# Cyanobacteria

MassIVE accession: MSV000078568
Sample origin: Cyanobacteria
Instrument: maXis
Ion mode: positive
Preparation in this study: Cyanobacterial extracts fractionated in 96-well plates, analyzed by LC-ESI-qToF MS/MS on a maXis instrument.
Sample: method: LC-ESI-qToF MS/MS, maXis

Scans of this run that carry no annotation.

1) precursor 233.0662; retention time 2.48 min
84.941 (6) / 95.948 (8) / 97.027 (6) / 105.068 (6) / 111.042 (19) / 112.054 (8) / 115.108 (6) / 125.022 (13) / 129.053 (7) / 143.073 (11) / 144.075 (8) / 157.049 (25) / 160.910 (7) / 166.895 (8) / 168.951 (6) / 171.025 (10) / 171.065 (100) / 172.067 (13) / 187.076 (7) / 207.028 (7) / 216.054 (7)

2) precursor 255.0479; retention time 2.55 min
111.080 (4) / 112.088 (3) / 123.120 (3) / 136.894 (3) / 153.023 (7) / 153.966 (4) / 155.072 (3) / 159.080 (3) / 162.030 (6) / 165.165 (3) / 178.945 (6) / 179.963 (3) / 183.142 (4) / 192.029 (5) / 197.119 (6) / 208.012 (4) / 211.059 (20) / 214.993 (3) / 219.122 (4) / 232.935 (3) / 253.103 (5) / 255.048 (100)

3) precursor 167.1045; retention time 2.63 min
90.028 (28) / 97.996 (13) / 99.037 (31) / 104.061 (13) / 109.099 (14) / 110.975 (10) / 112.018 (11) / 114.984 (14) / 123.003 (12) / 123.038 (17) / 125.049 (13) / 125.094 (14) / 132.041 (11) / 134.053 (11) / 137.008 (13) / 142.123 (100) / 143.062 (14) / 144.069 (11) / 144.990 (24) / 150.096 (11) / 152.060 (15)

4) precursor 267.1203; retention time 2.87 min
98.073 (10) / 107.091 (14) / 109.102 (15) / 119.086 (10) / 135.003 (9) / 147.083 (10) / 157.053 (11) / 162.066 (9) / 163.115 (14) / 178.039 (10) / 181.106 (9) / 189.134 (9) / 196.081 (9) / 203.142 (9) / 209.082 (12) / 213.126 (11) / 223.075 (9) / 224.138 (9) / 236.083 (9) / 237.142 (9) / 265.142 (39) / 267.119 (100)

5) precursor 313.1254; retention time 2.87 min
109.103 (5) / 153.174 (6) / 154.065 (5) / 155.042 (6) / 167.106 (5) / 185.091 (8) / 199.035 (6) / 207.134 (6) / 208.055 (7) / 213.065 (5) / 213.984 (6) / 226.094 (6) / 233.155 (5) / 236.127 (100) / 237.125 (19) / 238.115 (6) / 249.092 (6) / 259.126 (5) / 284.128 (6) / 291.131 (6) / 310.880 (5) / 313.126 (29)

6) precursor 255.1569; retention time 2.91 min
132.084 (4) / 133.083 (6) / 135.885 (4) / 137.041 (4) / 145.098 (5) / 164.076 (4) / 181.055 (4) / 188.095 (4) / 189.163 (4) / 193.054 (5) / 195.120 (5) / 197.077 (4) / 201.109 (4) / 208.081 (4) / 212.085 (4) / 213.077 (4) / 213.113 (4) / 235.134 (4) / 239.131 (6) / 240.038 (5) / 253.101 (4) / 255.156 (100)

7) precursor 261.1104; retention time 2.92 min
98.976 (8) / 107.083 (9) / 120.079 (8) / 131.052 (9) / 133.102 (8) / 137.022 (8) / 147.020 (12) / 157.053 (8) / 162.129 (8) / 173.099 (9) / 183.139 (21) / 185.115 (15) / 195.084 (9) / 195.103 (13) / 219.110 (8) / 221.115 (8) / 231.043 (8) / 233.068 (9) / 242.161 (8) / 242.189 (100) / 243.193 (37) / 261.113 (32)

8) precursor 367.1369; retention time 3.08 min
157.101 (11) / 168.098 (11) / 181.130 (11) / 203.062 (11) / 211.106 (18) / 215.037 (12) / 242.093 (14) / 245.153 (11) / 245.945 (12) / 264.110 (11) / 289.141 (80) / 290.146 (22) / 305.172 (27) / 311.038 (12) / 329.149 (12) / 330.118 (11) / 332.650 (12) / 364.756 (12) / 364.865 (11) / 365.146 (16) / 365.192 (34) / 367.135 (100)

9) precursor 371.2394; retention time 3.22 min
97.066 (8) / 160.990 (8) / 162.069 (8) / 165.092 (8) / 175.150 (8) / 189.085 (14) / 200.156 (7) / 201.030 (8) / 214.095 (10) / 219.086 (8) / 236.074 (10) / 278.071 (8) / 305.135 (15) / 310.045 (7) / 319.182 (7) / 327.155 (7) / 330.201 (10) / 340.673 (8) / 341.117 (8) / 369.060 (7) / 369.172 (7) / 371.240 (100)

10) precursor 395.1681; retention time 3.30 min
93.066 (9) / 167.070 (8) / 189.056 (14) / 191.041 (8) / 199.082 (8) / 214.069 (8) / 235.105 (10) / 239.034 (8) / 269.186 (9) / 294.158 (8) / 296.138 (8) / 305.109 (9) / 329.176 (16) / 331.073 (11) / 333.973 (9) / 339.154 (11) / 377.198 (11) / 385.695 (9) / 392.219 (9) / 393.183 (14) / 393.212 (9) / 395.167 (100)

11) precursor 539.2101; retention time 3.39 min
82.091 (6) / 137.060 (6) / 149.099 (6) / 176.047 (7) / 215.142 (6) / 227.151 (6) / 283.128 (6) / 301.076 (6) / 326.148 (7) / 340.856 (6) / 349.151 (7) / 396.677 (7) / 418.241 (6) / 431.119 (7) / 439.123 (8) / 489.486 (8) / 519.344 (6) / 522.276 (6) / 536.333 (7) / 537.184 (8) / 537.246 (9) / 539.210 (100)

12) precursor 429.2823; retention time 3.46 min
123.118 (3) / 163.074 (3) / 167.088 (3) / 168.075 (3) / 175.072 (3) / 208.104 (3) / 210.147 (3) / 225.015 (3) / 252.278 (3) / 290.934 (3) / 352.148 (3) / 364.718 (4) / 365.144 (3) / 367.269 (3) / 370.204 (3) / 373.197 (4) / 386.196 (3) / 387.238 (6) / 393.079 (3) / 427.197 (8) / 427.251 (8) / 429.284 (100)

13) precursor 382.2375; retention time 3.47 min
110.103 (8) / 119.087 (8) / 135.114 (8) / 153.100 (9) / 159.120 (8) / 167.086 (10) / 185.032 (9) / 213.156 (9) / 240.152 (8) / 241.109 (11) / 283.139 (9) / 285.226 (8) / 288.224 (8) / 290.090 (11) / 312.194 (8) / 313.087 (8) / 318.240 (16) / 346.817 (10) / 363.271 (10) / 365.874 (9) / 380.246 (10) / 382.239 (100)

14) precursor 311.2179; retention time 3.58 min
97.025 (5) / 100.112 (5) / 133.105 (5) / 145.070 (6) / 174.083 (5) / 180.079 (6) / 189.063 (6) / 201.121 (5) / 212.256 (5) / 226.055 (5) / 231.149 (6) / 268.093 (6) / 271.995 (5) / 273.142 (5) / 277.216 (5) / 292.240 (5) / 293.208 (13) / 295.174 (6) / 309.139 (13) / 309.170 (12) / 309.204 (8) / 311.220 (100)

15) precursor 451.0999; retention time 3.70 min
196.036 (4) / 236.123 (5) / 241.180 (3) / 263.163 (3) / 263.754 (3) / 273.082 (3) / 279.227 (4) / 313.189 (4) / 361.014 (4) / 371.182 (5) / 373.328 (5) / 375.230 (3) / 408.156 (4) / 410.705 (4) / 413.163 (3) / 413.254 (3) / 423.877 (4) / 448.077 (4) / 449.198 (4) / 449.222 (6) / 449.277 (5) / 451.099 (100)

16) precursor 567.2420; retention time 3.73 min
145.096 (6) / 149.056 (7) / 187.103 (6) / 207.099 (6) / 233.086 (6) / 236.141 (6) / 237.096 (7) / 275.033 (6) / 293.039 (6) / 295.186 (6) / 314.169 (6) / 361.214 (7) / 369.152 (7) / 372.194 (7) / 424.049 (6) / 476.270 (7) / 521.753 (6) / 527.483 (8) / 565.131 (11) / 565.221 (10) / 565.380 (9) / 567.241 (100)

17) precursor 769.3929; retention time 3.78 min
189.959 (6) / 216.100 (6) / 310.974 (8) / 333.158 (7) / 355.189 (16) / 356.176 (8) / 367.128 (8) / 385.195 (7) / 437.193 (100) / 438.195 (24) / 439.193 (6) / 452.101 (8) / 452.160 (7) / 473.014 (8) / 487.059 (7) / 515.169 (7) / 567.231 (7) / 578.201 (7) / 659.754 (9) / 725.695 (6) / 765.719 (8) / 767.295 (6)

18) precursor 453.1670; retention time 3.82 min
105.072 (7) / 109.063 (6) / 124.953 (6) / 133.072 (10) / 163.150 (8) / 205.077 (8) / 211.051 (7) / 218.966 (6) / 226.959 (7) / 227.112 (6) / 275.027 (8) / 290.175 (8) / 301.091 (7) / 348.212 (8) / 349.216 (8) / 356.010 (6) / 389.886 (6) / 396.175 (6) / 433.284 (8) / 451.096 (14) / 451.184 (12) / 453.167 (100)

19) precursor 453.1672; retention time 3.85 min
180.988 (7) / 214.092 (7) / 214.256 (7) / 223.096 (7) / 229.190 (6) / 230.892 (6) / 238.121 (7) / 255.207 (7) / 274.944 (8) / 282.062 (8) / 301.108 (6) / 343.150 (6) / 357.107 (9) / 365.152 (6) / 365.178 (7) / 406.164 (10) / 411.230 (7) / 424.214 (7) / 435.470 (8) / 439.053 (7) / 451.284 (11) / 453.169 (100)

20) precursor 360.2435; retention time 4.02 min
121.101 (17) / 158.028 (19) / 164.924 (19) / 167.068 (17) / 173.139 (19) / 179.079 (21) / 185.116 (33) / 191.143 (19) / 194.102 (22) / 226.953 (22) / 233.142 (17) / 256.096 (21) / 260.776 (16) / 281.157 (16) / 283.190 (18) / 291.920 (21) / 292.894 (17) / 311.038 (18) / 315.152 (17) / 319.904 (20) / 335.182 (19) / 360.243 (100)

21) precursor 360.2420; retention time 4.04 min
175.146 (19) / 183.080 (30) / 206.980 (23) / 215.093 (28) / 237.223 (19) / 245.996 (21) / 259.172 (23) / 267.107 (23) / 279.152 (24) / 279.178 (27) / 282.142 (29) / 289.227 (23) / 291.135 (21) / 291.220 (28) / 310.873 (20) / 317.112 (19) / 341.181 (21) / 351.697 (25) / 358.263 (27) / 360.245 (100)

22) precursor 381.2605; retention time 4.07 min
105.070 (8) / 121.059 (8) / 151.078 (8) / 154.816 (9) / 164.965 (10) / 189.033 (10) / 230.109 (14) / 236.211 (8) / 244.101 (9) / 281.136 (44) / 282.134 (13) / 289.995 (8) / 302.809 (8) / 305.137 (10) / 317.037 (9) / 322.707 (9) / 322.928 (15) / 337.221 (8) / 358.236 (9) / 360.171 (9) / 365.225 (12) / 381.261 (100)

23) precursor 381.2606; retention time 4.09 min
93.069 (8) / 129.096 (8) / 165.018 (8) / 169.090 (9) / 182.122 (8) / 189.090 (10) / 193.088 (9) / 237.068 (8) / 241.162 (9) / 243.945 (8) / 281.135 (60) / 283.122 (8) / 295.186 (8) / 299.205 (10) / 301.100 (8) / 304.161 (8) / 345.247 (9) / 365.222 (10) / 379.187 (15) / 379.208 (16) / 379.246 (12) / 381.260 (100)

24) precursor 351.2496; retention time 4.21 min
93.077 (9) / 129.093 (8) / 131.091 (11) / 145.096 (7) / 156.914 (7) / 171.892 (7) / 191.069 (8) / 202.095 (7) / 213.039 (7) / 214.171 (7) / 251.156 (7) / 256.200 (9) / 265.074 (10) / 269.098 (9) / 271.162 (7) / 277.129 (9) / 297.156 (9) / 310.950 (8) / 329.185 (7) / 334.315 (9) / 336.168 (9) / 351.248 (100)

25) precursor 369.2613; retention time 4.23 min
113.023 (7) / 131.087 (4) / 224.180 (4) / 237.192 (4) / 238.158 (4) / 239.003 (5) / 253.178 (6) / 254.185 (9) / 255.188 (5) / 267.156 (6) / 269.174 (6) / 277.266 (4) / 289.180 (7) / 295.190 (53) / 296.195 (14) / 319.259 (5) / 323.232 (6) / 351.253 (13) / 352.252 (7) / 357.145 (4) / 367.241 (6) / 369.262 (100)

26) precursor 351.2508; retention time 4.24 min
75.063 (4) / 140.148 (6) / 161.100 (4) / 172.119 (4) / 183.131 (5) / 189.912 (5) / 197.133 (4) / 207.106 (6) / 208.170 (4) / 217.214 (5) / 227.130 (4) / 255.179 (4) / 275.159 (7) / 297.154 (4) / 299.201 (4) / 303.121 (5) / 328.201 (4) / 331.254 (4) / 336.188 (4) / 349.137 (4) / 349.193 (10) / 351.252 (100)

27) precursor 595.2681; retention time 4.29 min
99.041 (9) / 122.064 (7) / 138.949 (7) / 187.147 (8) / 210.999 (7) / 247.177 (7) / 248.163 (10) / 273.135 (9) / 297.156 (8) / 315.158 (6) / 321.236 (6) / 371.120 (7) / 388.147 (7) / 418.910 (10) / 430.207 (8) / 439.354 (7) / 515.341 (8) / 526.233 (8) / 535.196 (7) / 541.287 (7) / 592.377 (8) / 595.271 (100)

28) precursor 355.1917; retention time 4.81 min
123.126 (2) / 131.084 (3) / 133.065 (2) / 137.132 (2) / 151.149 (3) / 174.138 (2) / 194.071 (2) / 203.115 (2) / 261.221 (2) / 263.195 (3) / 265.087 (2) / 270.932 (2) / 277.179 (2) / 279.121 (2) / 297.139 (4) / 313.174 (4) / 321.239 (3) / 325.180 (18) / 326.186 (4) / 341.175 (3) / 353.266 (5) / 355.191 (100)

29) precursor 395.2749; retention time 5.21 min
104.956 (53) / 138.070 (42) / 143.089 (50) / 157.103 (50) / 175.116 (40) / 196.100 (40) / 206.879 (39) / 293.169 (43) / 315.150 (46) / 316.201 (41) / 319.230 (44) / 334.253 (42) / 339.164 (48) / 355.191 (50) / 361.232 (68) / 365.265 (55) / 376.901 (51) / 377.280 (47) / 379.273 (50) / 393.204 (83) / 393.260 (100) / 395.277 (95)

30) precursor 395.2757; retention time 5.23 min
152.090 (31) / 156.094 (32) / 160.991 (34) / 175.949 (35) / 179.041 (25) / 190.173 (26) / 229.159 (26) / 281.103 (30) / 281.143 (33) / 288.208 (26) / 294.178 (26) / 305.120 (27) / 307.187 (43) / 311.262 (26) / 316.195 (28) / 344.681 (38) / 358.240 (30) / 365.745 (30) / 392.246 (27) / 393.213 (51) / 393.259 (40) / 395.272 (100)

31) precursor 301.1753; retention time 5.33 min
123.137 (6) / 124.991 (4) / 132.964 (5) / 151.019 (5) / 152.117 (4) / 173.099 (5) / 173.131 (4) / 183.085 (4) / 193.052 (5) / 203.090 (4) / 210.086 (5) / 213.074 (4) / 232.097 (4) / 242.282 (4) / 247.123 (5) / 250.142 (5) / 257.968 (4) / 263.150 (6) / 275.135 (4) / 281.146 (4) / 284.201 (5) / 301.174 (100)

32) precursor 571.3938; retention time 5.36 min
151.024 (6) / 165.041 (6) / 279.103 (8) / 279.190 (12) / 280.105 (10) / 287.114 (7) / 293.211 (6) / 297.109 (7) / 301.173 (100) / 302.178 (26) / 311.132 (8) / 312.140 (7) / 315.130 (6) / 317.149 (11) / 319.136 (12) / 319.221 (7) / 536.313 (17) / 543.313 (6) / 557.378 (5) / 567.332 (5) / 568.336 (21) / 569.335 (21)

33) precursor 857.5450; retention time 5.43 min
171.110 (3) / 301.175 (100) / 302.175 (10) / 579.359 (10) / 580.353 (4) / 589.314 (4) / 590.336 (4) / 603.339 (3) / 857.546 (30)

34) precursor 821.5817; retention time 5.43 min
263.129 (12) / 295.158 (100) / 296.163 (25) / 297.159 (3) / 301.175 (12) / 309.171 (3) / 313.169 (39) / 314.172 (10) / 315.166 (4) / 325.173 (3) / 331.184 (5) / 332.178 (4) / 551.361 (98) / 552.365 (39) / 553.368 (10) / 557.378 (3) / 565.375 (36) / 566.380 (14) / 567.374 (4) / 569.335 (3)

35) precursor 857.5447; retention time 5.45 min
161.064 (4) / 174.030 (3) / 207.163 (4) / 279.195 (4) / 301.175 (100) / 302.176 (39) / 303.174 (7) / 319.163 (4) / 339.150 (4) / 373.204 (4) / 489.191 (4) / 525.743 (4) / 572.434 (4) / 573.342 (4) / 574.367 (5) / 576.804 (4) / 579.359 (11) / 579.407 (4) / 580.365 (9) / 599.381 (4) / 603.183 (4) / 857.546 (27)

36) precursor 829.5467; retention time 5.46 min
167.072 (7) / 209.158 (8) / 250.117 (8) / 301.117 (7) / 301.175 (82) / 302.178 (19) / 303.186 (12) / 315.129 (6) / 321.182 (11) / 554.334 (7) / 557.375 (28) / 558.378 (9) / 559.375 (8) / 572.218 (8) / 573.341 (100) / 574.342 (48) / 574.417 (7) / 575.350 (13) / 578.187 (7) / 579.354 (23) / 751.380 (7) / 827.414 (7)

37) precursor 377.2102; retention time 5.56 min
109.063 (8) / 139.082 (9) / 191.187 (8) / 213.167 (10) / 233.181 (7) / 243.175 (8) / 260.075 (7) / 268.217 (9) / 271.146 (8) / 274.146 (10) / 281.116 (8) / 286.225 (11) / 298.107 (9) / 301.177 (8) / 317.205 (11) / 327.195 (10) / 338.110 (11) / 365.178 (8) / 373.140 (8) / 375.086 (8) / 375.248 (12) / 377.210 (100)

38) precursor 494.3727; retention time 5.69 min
154.099 (8) / 169.113 (8) / 291.168 (11) / 304.222 (14) / 304.721 (8) / 309.228 (14) / 309.724 (11) / 310.728 (8) / 313.216 (11) / 318.230 (27) / 318.731 (13) / 327.183 (8) / 327.235 (21) / 327.740 (20) / 336.122 (8) / 336.241 (100) / 336.747 (48) / 337.245 (23) / 338.231 (13) / 338.742 (18) / 427.272 (9) / 491.271 (9)

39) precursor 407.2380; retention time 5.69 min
140.143 (7) / 239.181 (7) / 295.169 (8) / 303.152 (6) / 308.096 (7) / 325.225 (7) / 337.148 (7) / 339.250 (100) / 340.188 (8) / 340.250 (35) / 340.327 (7) / 341.227 (6) / 341.249 (11) / 343.289 (7) / 343.669 (7) / 360.088 (8) / 361.146 (6) / 361.231 (6) / 372.212 (7) / 387.254 (7) / 405.210 (6) / 405.251 (11)

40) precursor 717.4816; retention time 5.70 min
163.081 (9) / 281.178 (8) / 309.170 (30) / 327.185 (24) / 328.188 (7) / 339.247 (25) / 353.221 (8) / 361.240 (7) / 382.150 (9) / 397.213 (9) / 397.289 (8) / 398.298 (16) / 400.209 (7) / 401.221 (100) / 402.228 (12) / 403.241 (10) / 427.239 (7) / 506.720 (8) / 625.441 (14) / 626.436 (11) / 715.389 (7) / 717.486 (9)

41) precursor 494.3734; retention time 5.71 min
119.051 (8) / 165.125 (9) / 169.104 (7) / 227.208 (8) / 253.081 (7) / 253.154 (8) / 262.159 (7) / 304.216 (9) / 309.165 (7) / 309.219 (7) / 309.725 (10) / 310.171 (7) / 313.742 (8) / 318.234 (16) / 318.736 (8) / 319.351 (8) / 324.142 (8) / 327.188 (11) / 327.235 (8) / 336.241 (100) / 336.739 (47) / 337.247 (16)

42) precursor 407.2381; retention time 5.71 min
154.997 (7) / 215.141 (6) / 222.151 (7) / 233.120 (6) / 243.162 (6) / 255.130 (6) / 314.176 (7) / 315.192 (7) / 318.160 (6) / 331.268 (6) / 339.251 (100) / 340.253 (22) / 347.190 (7) / 349.222 (6) / 361.236 (6) / 362.243 (6) / 368.268 (6) / 387.247 (6) / 388.238 (6) / 400.193 (8) / 405.173 (6) / 405.256 (6)

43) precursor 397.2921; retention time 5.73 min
113.022 (5) / 197.119 (7) / 199.071 (4) / 245.151 (4) / 253.178 (14) / 254.183 (8) / 281.208 (5) / 282.209 (4) / 283.189 (16) / 295.190 (4) / 296.233 (3) / 299.162 (4) / 309.174 (6) / 317.209 (8) / 323.217 (13) / 325.232 (4) / 340.188 (4) / 379.282 (10) / 380.282 (7) / 385.679 (4) / 395.278 (5) / 397.291 (100)

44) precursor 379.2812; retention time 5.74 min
173.136 (9) / 218.065 (6) / 239.049 (6) / 248.254 (7) / 252.069 (6) / 253.097 (7) / 295.193 (7) / 295.244 (6) / 313.178 (7) / 313.203 (6) / 318.196 (7) / 321.717 (7) / 327.184 (7) / 337.177 (7) / 339.124 (6) / 339.219 (7) / 340.081 (7) / 357.184 (7) / 364.277 (6) / 376.723 (6) / 377.229 (44) / 379.281 (100)

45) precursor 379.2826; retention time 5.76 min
101.004 (4) / 109.099 (4) / 117.051 (4) / 123.078 (4) / 135.174 (4) / 141.082 (3) / 150.133 (4) / 153.088 (3) / 193.160 (3) / 269.101 (3) / 309.180 (3) / 317.232 (4) / 318.217 (4) / 326.738 (3) / 328.301 (3) / 339.192 (4) / 351.179 (4) / 363.150 (3) / 363.290 (4) / 374.451 (3) / 377.229 (27) / 379.281 (100)

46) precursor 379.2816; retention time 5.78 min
97.104 (2) / 119.090 (2) / 151.075 (2) / 169.979 (2) / 254.187 (2) / 272.006 (2) / 289.036 (2) / 295.160 (2) / 295.190 (2) / 299.166 (2) / 312.263 (2) / 334.049 (2) / 337.049 (2) / 337.178 (2) / 338.040 (2) / 338.178 (2) / 359.325 (2) / 365.170 (2) / 376.244 (5) / 377.173 (3) / 377.229 (11) / 379.280 (100)

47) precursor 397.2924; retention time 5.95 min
113.023 (16) / 123.086 (10) / 174.075 (8) / 176.118 (9) / 184.109 (10) / 225.145 (15) / 226.152 (20) / 241.136 (8) / 248.975 (8) / 255.163 (14) / 258.140 (9) / 267.154 (18) / 268.151 (9) / 305.248 (8) / 321.242 (14) / 326.903 (11) / 349.170 (9) / 379.283 (11) / 394.262 (11) / 395.220 (12) / 395.272 (13) / 397.291 (100)

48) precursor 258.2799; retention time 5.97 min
91.051 (5) / 113.101 (4) / 115.072 (5) / 117.094 (6) / 149.100 (5) / 150.140 (6) / 151.041 (4) / 155.101 (5) / 165.164 (5) / 189.191 (5) / 189.230 (6) / 191.170 (5) / 201.160 (5) / 207.174 (5) / 212.140 (6) / 216.112 (6) / 219.092 (5) / 225.182 (5) / 238.093 (6) / 241.282 (6) / 256.297 (37) / 258.279 (100)

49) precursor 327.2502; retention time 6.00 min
88.030 (9) / 126.028 (8) / 147.085 (8) / 151.093 (7) / 153.127 (7) / 163.114 (7) / 181.118 (7) / 183.056 (9) / 189.025 (7) / 216.130 (7) / 230.953 (8) / 231.134 (7) / 257.103 (7) / 269.150 (7) / 278.972 (7) / 279.108 (7) / 284.155 (8) / 295.157 (8) / 298.193 (7) / 307.176 (8) / 325.183 (7) / 327.251 (100)

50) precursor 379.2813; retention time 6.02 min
149.025 (6) / 167.103 (5) / 180.100 (4) / 195.103 (4) / 195.131 (4) / 219.213 (4) / 243.942 (5) / 256.139 (5) / 263.088 (4) / 299.056 (4) / 305.241 (5) / 318.040 (4) / 337.188 (4) / 339.176 (6) / 341.227 (4) / 359.216 (5) / 364.281 (6) / 364.315 (5) / 373.277 (5) / 376.673 (4) / 377.276 (7) / 379.282 (100)

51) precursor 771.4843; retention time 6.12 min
129.057 (9) / 144.088 (9) / 156.075 (12) / 167.070 (13) / 173.081 (9) / 183.098 (9) / 219.057 (10) / 239.075 (10) / 301.208 (11) / 309.197 (9) / 312.190 (10) / 401.218 (9) / 413.048 (11) / 417.900 (9) / 496.872 (10) / 498.248 (10) / 506.788 (10) / 566.929 (10) / 637.267 (13) / 715.294 (10) / 726.168 (10) / 771.484 (100)

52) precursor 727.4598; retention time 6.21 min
133.982 (2) / 230.172 (2) / 255.118 (3) / 266.167 (3) / 301.180 (2) / 321.239 (2) / 327.188 (2) / 363.191 (2) / 398.904 (2) / 449.257 (3) / 465.220 (2) / 534.868 (2) / 568.266 (3) / 585.209 (2) / 654.285 (2) / 668.357 (2) / 703.879 (2) / 723.503 (3) / 724.400 (2) / 724.504 (3) / 725.499 (3) / 727.458 (100)

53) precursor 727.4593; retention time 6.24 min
111.119 (3) / 159.122 (3) / 217.122 (4) / 219.177 (4) / 226.950 (3) / 288.150 (4) / 319.027 (3) / 403.160 (3) / 414.168 (3) / 439.323 (4) / 486.320 (3) / 512.294 (3) / 539.309 (3) / 551.281 (4) / 564.925 (3) / 622.769 (3) / 652.351 (3) / 655.353 (4) / 659.180 (4) / 723.508 (4) / 725.528 (3) / 727.455 (100)

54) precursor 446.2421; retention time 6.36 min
175.069 (4) / 183.126 (4) / 191.074 (4) / 214.915 (4) / 229.172 (4) / 241.122 (4) / 254.915 (5) / 279.155 (4) / 281.233 (4) / 287.054 (3) / 293.176 (4) / 300.114 (4) / 318.213 (4) / 323.248 (4) / 361.862 (4) / 365.140 (4) / 377.265 (4) / 377.327 (4) / 401.852 (4) / 409.223 (4) / 444.277 (4) / 446.244 (100)

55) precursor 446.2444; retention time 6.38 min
193.063 (1) / 263.873 (1) / 373.704 (1) / 385.910 (1) / 446.244 (100)

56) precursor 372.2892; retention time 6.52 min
94.995 (41) / 103.056 (45) / 110.111 (50) / 121.064 (42) / 122.095 (44) / 127.120 (34) / 133.093 (50) / 135.116 (39) / 147.076 (34) / 167.068 (45) / 174.133 (40) / 176.063 (36) / 189.164 (48) / 227.124 (100) / 228.133 (37) / 243.082 (31) / 246.120 (40) / 255.096 (37) / 293.193 (35) / 352.956 (31) / 369.244 (45) / 372.284 (91)

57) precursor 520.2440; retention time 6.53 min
140.070 (1) / 186.861 (1) / 207.015 (2) / 262.192 (2) / 278.209 (8) / 279.210 (2) / 338.026 (1) / 363.197 (2) / 416.835 (2) / 450.246 (1) / 460.220 (1) / 480.903 (2) / 485.782 (2) / 488.263 (1) / 491.360 (2) / 515.169 (2) / 517.243 (2) / 517.327 (2) / 517.372 (2) / 518.260 (3) / 518.376 (2) / 520.244 (100)

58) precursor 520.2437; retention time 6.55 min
125.093 (1) / 135.079 (1) / 187.035 (1) / 207.066 (1) / 245.104 (1) / 283.317 (1) / 300.987 (1) / 306.178 (1) / 335.193 (1) / 348.777 (1) / 385.179 (1) / 396.250 (2) / 399.804 (1) / 424.255 (2) / 432.221 (2) / 433.241 (1) / 442.271 (1) / 453.033 (1) / 484.270 (2) / 485.809 (1) / 518.373 (1) / 520.244 (100)

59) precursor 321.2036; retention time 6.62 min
137.134 (3) / 203.178 (3) / 211.210 (3) / 220.113 (4) / 223.099 (3) / 225.167 (3) / 231.216 (3) / 243.213 (4) / 249.039 (3) / 251.129 (4) / 272.892 (3) / 273.224 (3) / 275.199 (3) / 277.216 (5) / 283.156 (3) / 285.175 (3) / 301.153 (5) / 318.673 (4) / 319.138 (6) / 319.164 (16) / 319.226 (21) / 321.203 (100)

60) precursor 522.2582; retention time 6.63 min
121.066 (7) / 129.021 (8) / 152.083 (8) / 162.089 (7) / 163.041 (7) / 171.045 (8) / 177.111 (7) / 207.015 (14) / 209.025 (7) / 231.137 (7) / 235.097 (17) / 269.053 (7) / 278.211 (29) / 279.211 (15) / 356.889 (9) / 409.259 (10) / 433.251 (7) / 434.880 (7) / 476.193 (7) / 520.239 (30) / 520.290 (8) / 522.260 (100)

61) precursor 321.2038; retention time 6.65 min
112.085 (3) / 149.025 (2) / 159.115 (2) / 160.136 (2) / 165.057 (2) / 177.092 (2) / 179.124 (2) / 193.171 (3) / 208.949 (2) / 222.823 (2) / 235.127 (2) / 243.129 (2) / 257.099 (2) / 271.168 (3) / 275.191 (4) / 284.017 (2) / 290.242 (3) / 311.677 (3) / 319.136 (3) / 319.223 (16) / 319.278 (2) / 321.204 (100)

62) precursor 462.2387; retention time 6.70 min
146.068 (1) / 337.158 (1) / 338.161 (1) / 447.299 (1) / 459.235 (1) / 460.229 (1) / 462.239 (100)

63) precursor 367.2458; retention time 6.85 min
165.090 (7) / 221.150 (6) / 227.130 (6) / 228.123 (7) / 267.018 (7) / 287.313 (6) / 309.207 (11) / 320.155 (7) / 321.253 (6) / 327.202 (8) / 330.243 (6) / 346.164 (9) / 350.201 (6) / 365.151 (6) / 365.253 (6) / 367.245 (100)
